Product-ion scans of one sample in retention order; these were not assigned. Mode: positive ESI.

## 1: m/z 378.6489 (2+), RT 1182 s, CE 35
strong (>30%): 369.6875
weak (<5%): 364.6668

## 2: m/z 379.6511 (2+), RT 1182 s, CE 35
strong (>30%): 369.9943 370.6370
weak (<5%): 365.1148 365.8273 371.2891

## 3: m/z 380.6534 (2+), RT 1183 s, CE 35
strong (>30%): 370.9581 371.6664
medium (5-30%): 370.0161
weak (<5%): 365.8816 366.7255

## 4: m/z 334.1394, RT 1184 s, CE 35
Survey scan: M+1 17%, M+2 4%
strong (>30%): 188.0955 205.1115
medium (5-30%): 189.1900 206.1003 229.1438 287.1994
weak (<5%): 316.2270 317.2236

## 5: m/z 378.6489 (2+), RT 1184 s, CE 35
strong (>30%): 369.6216
weak (<5%): 364.6642 370.2740 519.1861

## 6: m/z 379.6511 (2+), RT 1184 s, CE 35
strong (>30%): 369.9755 370.6789
weak (<5%): 319.2158 365.4254 371.3095

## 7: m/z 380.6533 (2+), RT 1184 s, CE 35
strong (>30%): 370.8780 371.6826
weak (<5%): 320.0272 362.2282 365.9076 366.7466 372.3028

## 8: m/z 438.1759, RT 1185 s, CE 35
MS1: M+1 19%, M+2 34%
strong (>30%): 279.1389 281.1097 291.0731 299.1722 396.2550 420.2054
medium (5-30%): 280.2867 297.1323 298.2276 301.1991 309.2558 376.2600 378.2362 391.2381 392.1881 393.2884 394.2459 395.2473 419.2609 421.2046 428.4192 429.3240

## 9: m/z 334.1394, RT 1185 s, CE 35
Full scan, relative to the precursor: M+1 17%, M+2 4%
strong (>30%): 188.0743 205.0611
medium (5-30%): 189.1769 206.0492 229.1056 287.1462 317.1252
weak (<5%): 230.1624 288.2537 315.0864 316.1304

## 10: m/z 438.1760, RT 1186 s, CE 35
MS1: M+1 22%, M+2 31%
strong (>30%): 279.1236 281.0994 291.1472 297.1130 299.2350 392.1866 396.2279 420.1590
medium (5-30%): 253.2122 280.3251 298.2483 309.2159 376.3055 378.2316 391.1654 394.2812 395.3963 402.2815 419.0867 421.1772 428.1155 429.0435

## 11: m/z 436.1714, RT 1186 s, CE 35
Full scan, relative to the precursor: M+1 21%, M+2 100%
strong (>30%): 279.1930 297.0961 394.2171 418.1518
medium (5-30%): 251.1503 289.1584 299.1639 307.2734 376.2871 390.1731 391.1565 419.2276 427.1498
weak (<5%): 233.0993 247.1750 271.2082 272.2368 281.1986 374.1833 400.2221 401.1758 426.1940

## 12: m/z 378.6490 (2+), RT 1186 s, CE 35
strong (>30%): 369.6102
medium (5-30%): 174.1235 364.6847
weak (<5%): 146.0814 309.2413 318.3177 360.1628 361.0830 370.2683

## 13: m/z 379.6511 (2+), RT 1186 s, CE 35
strong (>30%): 369.9732 370.7202
medium (5-30%): 318.4511 361.1139 364.8443 365.7288
weak (<5%): 257.1040 277.1443 310.3380 311.3479 319.2048 343.0865 356.6833 519.1766

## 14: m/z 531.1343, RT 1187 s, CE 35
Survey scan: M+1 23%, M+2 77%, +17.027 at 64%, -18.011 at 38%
strong (>30%): 395.0745 512.8622
medium (5-30%): 282.8181 377.1357 495.1225 502.2664 511.4990 514.1667 520.9893 522.0593
weak (<5%): 264.9822 348.1527 382.1746 384.2528 485.2599 486.2553 494.2160 501.2519 503.2996 504.3219 509.2382 520.1844

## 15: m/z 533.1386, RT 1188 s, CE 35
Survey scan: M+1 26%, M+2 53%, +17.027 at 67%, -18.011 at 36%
strong (>30%): 504.2100 514.4413 515.2206 523.5140 524.2753
medium (5-30%): 265.2830 285.0699 371.2125 384.0308 386.1782 395.0746 397.0198 473.2952 487.1367 488.2316 489.2145 497.2300 503.5080 505.3182 513.2449 516.1107 521.2886

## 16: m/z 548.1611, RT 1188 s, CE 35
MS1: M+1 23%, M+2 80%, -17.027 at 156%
strong (>30%): 395.1676 513.0484
medium (5-30%): 282.9013 377.0258 495.0485 512.3854 530.5815
weak (<5%): 282.2962 477.0876 529.5724

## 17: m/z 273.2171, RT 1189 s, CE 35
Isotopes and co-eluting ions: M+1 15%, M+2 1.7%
strong (>30%): 114.0941
medium (5-30%): 186.1165
weak (<5%): 112.1011 130.1069 132.0294 227.2180

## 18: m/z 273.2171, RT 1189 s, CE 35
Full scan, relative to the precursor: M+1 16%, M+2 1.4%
strong (>30%): 114.1050
medium (5-30%): 85.9936 112.0729 115.0703 130.1005 132.0929 186.0367 227.2376 256.1492
weak (<5%): 228.2324

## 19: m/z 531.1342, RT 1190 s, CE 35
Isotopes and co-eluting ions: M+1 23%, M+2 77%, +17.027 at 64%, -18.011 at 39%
strong (>30%): 503.2592 513.0311 522.1092
medium (5-30%): 263.2134 348.9996 350.2975 378.3273 384.1021 390.3446 395.1142 396.1418 400.1811 410.1569 470.7912 485.4130 487.3697 495.1724 501.2116 508.7015 509.7775 511.3782 514.1246

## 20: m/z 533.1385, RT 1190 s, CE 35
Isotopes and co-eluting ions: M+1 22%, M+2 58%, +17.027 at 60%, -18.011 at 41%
strong (>30%): 396.9967 514.0316 515.0458
medium (5-30%): 285.0499 377.1863 378.9744 394.4299 395.1188 404.2872 412.4003 487.2902 488.5910 489.4858 504.2134 505.3548 516.2350 523.5550 524.3092
weak (<5%): 283.0311 403.1937 468.5542 497.0263

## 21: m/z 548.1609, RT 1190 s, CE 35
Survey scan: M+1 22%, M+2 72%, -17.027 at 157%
strong (>30%): 395.0298 513.0483
medium (5-30%): 282.9238 377.0923 495.0475 530.1035 530.7314
weak (<5%): 282.1286 476.8629 512.3157 529.4736

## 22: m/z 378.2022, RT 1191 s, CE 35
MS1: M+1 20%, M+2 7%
strong (>30%): 146.1310 174.0478 350.3178 364.7495 368.8983 369.7577
medium (5-30%): 148.1355 163.1209 191.1387 192.1950 198.0954 202.0887 220.1635 237.1615 275.1073 309.3434 318.2069 332.2878 341.9793 354.6571 355.7384 360.1680

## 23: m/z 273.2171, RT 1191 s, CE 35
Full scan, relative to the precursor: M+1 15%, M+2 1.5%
strong (>30%): 112.0328 114.1558 130.0458 132.0928 186.1971 227.2702
medium (5-30%): 168.0559 196.1096 214.0916 256.2037
weak (<5%): 83.0824 87.0801 113.0410 131.0862 132.9220 157.9441 169.1829 172.0941 215.1224

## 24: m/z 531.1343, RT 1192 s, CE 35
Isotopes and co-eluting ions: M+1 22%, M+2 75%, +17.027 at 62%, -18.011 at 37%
strong (>30%): 394.9610 503.2452 513.2414 521.6797 522.6890
medium (5-30%): 281.1491 377.0613 383.1024 384.0668 397.4225 402.0729 441.7591 472.4362 486.9449 494.4736 502.5092 511.2137 512.2205 514.3052 516.9045 517.7827 519.1938

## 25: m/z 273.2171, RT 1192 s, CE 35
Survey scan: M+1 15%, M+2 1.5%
strong (>30%): 86.0589 112.0488 113.0183 115.1032 130.0707 131.0595 132.1416 186.1138 187.2018 228.2868 256.0972
medium (5-30%): 87.0679 114.0599 173.1383 196.0491 215.1008 227.2359
weak (<5%): 83.9428 158.8631 182.0850 197.1829 213.9485

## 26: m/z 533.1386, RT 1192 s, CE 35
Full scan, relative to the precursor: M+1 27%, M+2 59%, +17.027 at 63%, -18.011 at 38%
strong (>30%): 395.0078 397.1224 504.2019 514.4073 515.2496 523.9714
medium (5-30%): 284.2338 285.1464 377.0208 396.3437 403.9891 474.4057 487.2673 497.1081 505.1658 512.1749 513.1074 523.1837
weak (<5%): 275.2442 376.3599 402.2014 488.9438

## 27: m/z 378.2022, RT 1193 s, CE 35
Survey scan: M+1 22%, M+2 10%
strong (>30%): 146.0724 174.0465 364.6501 369.7062
medium (5-30%): 163.1570 192.1065 198.2040 202.1506 220.0150 237.0635 256.2106 304.2422 309.2070 318.1172 332.3445 346.0372 350.3030 355.6825 359.9915 368.8331
weak (<5%): 120.1399 310.2697

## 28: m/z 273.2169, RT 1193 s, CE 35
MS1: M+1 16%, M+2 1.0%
strong (>30%): 112.1009 130.1544 132.0868 186.1637 227.2156
medium (5-30%): 168.1683 172.1374 187.2337 214.0539 228.2061
weak (<5%): 83.0325 113.0746 140.1212 157.8998 173.1832 196.1776 197.0922 254.3176

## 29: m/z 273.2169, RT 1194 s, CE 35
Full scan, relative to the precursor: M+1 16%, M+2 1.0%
strong (>30%): 86.0432 112.0784 130.0410 131.1336 133.1772 186.0618 187.1747 228.2856
medium (5-30%): 113.1165 168.0942 169.1678 227.2125 256.2385
weak (<5%): 83.9409 88.1122 115.1422 158.0886 159.0688 173.1735 195.7814 197.2020 215.1879

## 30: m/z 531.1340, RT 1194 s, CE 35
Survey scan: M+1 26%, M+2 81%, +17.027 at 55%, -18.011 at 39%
strong (>30%): 502.6696 503.2899 512.6962 513.3779 521.9606
medium (5-30%): 264.7919 283.0359 323.2250 376.9163 383.3797 384.3474 395.2422 402.1267 426.2202 470.4697 485.1846 495.2767 499.1165 511.1156 514.2711 519.7952 522.6165

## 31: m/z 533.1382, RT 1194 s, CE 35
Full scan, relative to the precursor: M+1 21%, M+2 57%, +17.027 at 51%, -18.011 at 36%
strong (>30%): 404.1114 504.2212 514.3267 515.1399
medium (5-30%): 395.2524 396.4857 397.1501 402.3063 470.1466 488.2572 489.4211 496.5746 497.3071 505.2350 511.4218 512.4608 513.3392 516.3058 523.4708 524.2611
weak (<5%): 386.0062 443.3917

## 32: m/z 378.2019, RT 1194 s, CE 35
strong (>30%): 146.0290 174.0743 350.2600 364.7393
medium (5-30%): 159.1712 163.1309 192.1676 198.1929 202.0786 215.1268 219.9952 237.0086 247.0828 304.3254 309.1575 318.2602 332.1761 334.3092 341.6938 346.3157 355.7760 360.2157

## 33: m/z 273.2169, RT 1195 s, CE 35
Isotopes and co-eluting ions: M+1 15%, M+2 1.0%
strong (>30%): 86.0347 112.0328 130.1125 132.1613 186.1105 227.2090
medium (5-30%): 113.0926 131.0068 168.0142 187.1874 214.1633
weak (<5%): 83.0344 87.0937 169.1242

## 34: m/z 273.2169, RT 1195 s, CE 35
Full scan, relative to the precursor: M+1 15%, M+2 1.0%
strong (>30%): 86.0510 112.0705 130.0682 131.0615 132.0623 133.1021 186.1349 187.1968
medium (5-30%): 113.0599 215.0664 227.2551
weak (<5%): 197.1568

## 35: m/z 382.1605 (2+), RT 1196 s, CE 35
strong (>30%): 338.2415
medium (5-30%): 320.2183 367.4884 371.8076 372.8292
weak (<5%): 368.3823

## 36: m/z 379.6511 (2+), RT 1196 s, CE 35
strong (>30%): 369.9902 370.6793
medium (5-30%): 318.5216 319.2206 360.9908 364.9873 365.6900
weak (<5%): 257.1574 305.3874 335.0238 355.8355 356.6668 366.3687 519.2112 591.2337

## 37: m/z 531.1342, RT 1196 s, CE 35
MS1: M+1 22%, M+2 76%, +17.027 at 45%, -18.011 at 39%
strong (>30%): 503.2327 513.1343 521.7635
medium (5-30%): 235.0439 251.1691 265.1096 384.1692 385.0773 395.3834 466.9316 469.2737 487.0399 488.0023 491.1292 495.1619 511.3704 514.2202 514.9055 516.8981 522.8275
weak (<5%): 409.9816 441.7182

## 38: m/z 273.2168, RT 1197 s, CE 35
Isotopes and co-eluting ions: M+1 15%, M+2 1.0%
strong (>30%): 86.0462 112.1137 130.0975 132.1696 186.0974 227.2194
medium (5-30%): 131.1146 168.0401 187.1993 214.1428 228.2189
weak (<5%): 169.0270 172.0805 196.0803

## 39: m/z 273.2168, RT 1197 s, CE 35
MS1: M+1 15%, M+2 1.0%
strong (>30%): 86.0606 112.0416 113.1079 130.0341 131.0050 132.0725 186.0581 187.1421 228.2782
medium (5-30%): 87.0886 133.0695 168.1318 169.0736 173.2177 215.1723 227.1935
weak (<5%): 82.9148 84.1175 197.0501

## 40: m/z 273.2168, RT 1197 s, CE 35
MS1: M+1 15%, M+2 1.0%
strong (>30%): 86.0502 112.0318 130.1460 132.0848 186.0790 187.1502 188.2045 227.2553
medium (5-30%): 113.1429 131.1140 134.0757 168.1289 169.1192 170.1101 198.1078 216.2142 257.1545
weak (<5%): 83.0134 115.1419 159.9145 172.2211 215.1768

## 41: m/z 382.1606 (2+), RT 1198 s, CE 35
strong (>30%): 338.2232
medium (5-30%): 320.2760 367.6320 371.7694 372.8098

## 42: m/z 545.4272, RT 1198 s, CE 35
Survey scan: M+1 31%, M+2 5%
strong (>30%): 273.2422

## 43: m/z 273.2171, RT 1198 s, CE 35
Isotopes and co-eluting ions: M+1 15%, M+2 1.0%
strong (>30%): 86.0436 112.0512 130.0745 132.1704 186.0620 227.2715
medium (5-30%): 83.0499 168.0266 172.2177 187.1784 214.2310
weak (<5%): 113.0445 157.8933 196.1550 255.0931

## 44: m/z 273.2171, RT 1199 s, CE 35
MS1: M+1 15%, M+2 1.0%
strong (>30%): 86.0669 87.1085 112.0869 113.1355 130.1149 131.1258 132.0869 133.1225 186.2354 187.1587 228.2132
medium (5-30%): 168.0399 169.1674 215.0999 256.1245
weak (<5%): 158.0001 172.1759 203.1888

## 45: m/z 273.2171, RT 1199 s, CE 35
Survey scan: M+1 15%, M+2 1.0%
strong (>30%): 86.0612 112.1376 114.1353 130.0018 131.0294 132.1371 187.1947 188.1413 229.2903
medium (5-30%): 113.1202 133.0856 134.1351 168.1922 170.1544 174.1377 186.0590 215.1881 216.2413
weak (<5%): 198.2419 257.1320

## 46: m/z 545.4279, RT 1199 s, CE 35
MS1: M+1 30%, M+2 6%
strong (>30%): 273.2612

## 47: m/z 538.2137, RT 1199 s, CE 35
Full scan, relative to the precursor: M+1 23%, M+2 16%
strong (>30%): 290.1456
medium (5-30%): 272.2543 519.9285
weak (<5%): 476.0011

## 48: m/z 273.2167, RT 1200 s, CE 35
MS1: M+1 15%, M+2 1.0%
strong (>30%): 112.0666 130.0927 132.1014 186.1103 227.2334
medium (5-30%): 113.0852 131.1176 168.1701 187.2043 196.0757 214.2422
weak (<5%): 83.0740 133.1653 157.9313 172.2222

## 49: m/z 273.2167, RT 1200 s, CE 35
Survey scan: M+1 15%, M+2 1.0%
strong (>30%): 86.0421 112.0834 113.1349 129.9962 131.0977 132.0826 133.0232 186.1890 187.1259
medium (5-30%): 87.0845 168.0745 169.1926 215.1764
weak (<5%): 83.9293 159.0917 196.0233 196.8929 256.0548

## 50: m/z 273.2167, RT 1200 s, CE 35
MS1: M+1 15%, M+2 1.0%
strong (>30%): 86.0320 112.0176 114.1296 132.0534 188.1737 227.2646 229.2479
medium (5-30%): 87.1132 113.0880 130.0863 131.1252 133.1030 134.1262 167.9127 168.9788 170.1250 173.1277 186.0404 187.1079 216.1344
weak (<5%): 198.1364 215.1197

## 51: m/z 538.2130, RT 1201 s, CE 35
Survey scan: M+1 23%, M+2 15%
strong (>30%): 290.1623
medium (5-30%): 272.2528 519.9741
weak (<5%): 475.9863

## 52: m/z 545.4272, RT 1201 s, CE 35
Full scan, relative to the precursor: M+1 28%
strong (>30%): 273.2629

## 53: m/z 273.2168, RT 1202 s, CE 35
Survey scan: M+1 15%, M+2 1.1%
strong (>30%): 86.0957 111.9863 130.1164 132.1226 186.0955 227.2825
medium (5-30%): 168.1764 187.1177 214.2432
weak (<5%): 83.0305 113.0786 131.1465 196.0562

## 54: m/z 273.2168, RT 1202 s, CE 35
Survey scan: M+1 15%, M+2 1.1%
strong (>30%): 86.0330 87.1184 112.0149 113.0627 130.0497 131.0873 132.0735 186.1669 187.1775
medium (5-30%): 167.9449 169.1661 215.1960 227.1503
weak (<5%): 82.9583 157.9473 159.0578 173.1071 197.1302

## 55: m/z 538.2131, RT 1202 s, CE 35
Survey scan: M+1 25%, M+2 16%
strong (>30%): 290.1454
medium (5-30%): 272.2371 520.0498
weak (<5%): 475.8610

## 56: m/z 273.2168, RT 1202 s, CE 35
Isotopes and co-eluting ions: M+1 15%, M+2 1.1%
strong (>30%): 86.0372 112.0955 114.0531 130.0644 132.1699 134.1526 187.1477 188.1857
medium (5-30%): 87.1204 113.0570 115.1435 131.1237 133.0942 168.0824 170.1515 186.1022 216.0793 257.2347
weak (<5%): 88.0598 198.1760 215.0844 266.2157

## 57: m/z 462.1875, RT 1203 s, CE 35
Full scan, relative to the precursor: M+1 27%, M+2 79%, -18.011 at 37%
strong (>30%): 444.1940

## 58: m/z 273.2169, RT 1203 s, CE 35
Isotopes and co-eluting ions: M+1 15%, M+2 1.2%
strong (>30%): 86.0807 112.1171 130.0659 132.1309 186.1844 227.2159
medium (5-30%): 113.0891 168.0360 187.1908 214.1502
weak (<5%): 87.0287 195.9757 255.2098

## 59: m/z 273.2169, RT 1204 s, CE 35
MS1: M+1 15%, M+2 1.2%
strong (>30%): 86.0671 112.0693 130.0170 131.1558 132.1734 186.0427 187.1203
medium (5-30%): 113.0904 168.1125 169.2092 215.0617 227.8106 256.2713
weak (<5%): 82.9660 84.0699 196.0596 197.2117

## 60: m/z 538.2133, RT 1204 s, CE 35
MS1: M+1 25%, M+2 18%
strong (>30%): 290.2011
medium (5-30%): 272.1418 519.9880
weak (<5%): 475.9558

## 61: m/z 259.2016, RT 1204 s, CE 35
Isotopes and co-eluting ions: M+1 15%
strong (>30%): 100.0397

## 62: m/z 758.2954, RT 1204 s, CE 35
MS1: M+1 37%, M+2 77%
strong (>30%): 637.2011 739.2265 740.2398
medium (5-30%): 482.2332 591.2680 609.3373 617.1283 618.2394 619.2300 635.2956 636.3519 712.3339 722.2935
weak (<5%): 472.1002 474.3149 481.3898 521.3140 593.2045 608.5116 711.2554 721.2887 730.3006

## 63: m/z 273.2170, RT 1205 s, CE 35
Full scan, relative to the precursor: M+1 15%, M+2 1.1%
strong (>30%): 86.0118 111.9828 130.1520 132.1504 186.1926 227.2624
medium (5-30%): 86.9430 113.1275 131.0927 168.1277 172.0117 185.1499 214.1050 256.2820
weak (<5%): 196.1202

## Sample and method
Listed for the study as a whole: Physcomitrium patens, blank sample
MS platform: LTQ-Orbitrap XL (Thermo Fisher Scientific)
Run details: tissue: gametophore; strain: Gransden; organism: Physcomitrium patens
Project: Physcomitrella patens metabolite analysis using stable isotopes
